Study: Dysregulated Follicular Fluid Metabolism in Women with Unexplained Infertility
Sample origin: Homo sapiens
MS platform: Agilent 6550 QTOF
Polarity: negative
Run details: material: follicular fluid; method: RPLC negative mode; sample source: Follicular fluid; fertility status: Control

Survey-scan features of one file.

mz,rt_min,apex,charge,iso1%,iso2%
318.9905,10.01,2.8e3,-,-,-
268.9890,10.01,2.5e3,-,-,-
707.0051,10.01,2.3e3,-,-,-
942.6669,10.07,3.9e3,-,-,-
996.7046,10.07,3.7e3,-,-,-
367.2258,10.07,3.6e3,-,-,-
534.3000,10.07,3.4e3,-,-,-
378.9916,10.07,2.9e3,-,-,-
348.9916,10.07,2.8e3,-,-,-
456.9948,10.07,2.6e3,-,-,-
488.9959,10.07,2.5e3,-,-,-
404.9955,10.07,2.5e3,-,-,-
364.9931,10.07,2.3e3,-,-,-
795.0107,10.07,2.3e3,-,-,-
783.0130,10.07,2.3e3,-,-,-
405.3649,10.11,5.3e3,-,-,-
505.3805,10.11,3.7e3,-,-,-
228.9868,10.11,3.5e3,-,-,-
460.3499,10.11,3.2e3,-,-,-
412.9947,10.11,2.6e3,-,-,-
382.9952,10.11,2.5e3,-,-,-
272.9918,10.11,2.4e3,-,-,-
833.0114,10.11,2.2e3,-,-,-
153.8648,10.11,2.1e3,-,-,-
193.8110,10.16,4.8e3,-,-,-
507.3966,10.16,4.7e3,-,-,-
417.2324,10.16,4.1e3,-,-,-
354.9927,10.16,3.3e3,-,-,-
417.3292,10.16,3.3e3,-,-,-
230.9833,10.16,3.0e3,-,-,-
446.9948,10.16,2.6e3,-,-,-
394.9933,10.16,2.6e3,-,-,-
402.9916,10.16,2.5e3,-,-,-
426.9936,10.16,2.4e3,-,-,-
376.9908,10.16,2.4e3,-,-,-
667.5042,10.21,5.1e3,-,-,-
627.4258,10.21,4.8e3,-,-,-
464.3726,10.21,4.5e3,-,-,-
381.2382,10.21,3.3e3,-,-,-
278.9840,10.21,3.3e3,-,-,-
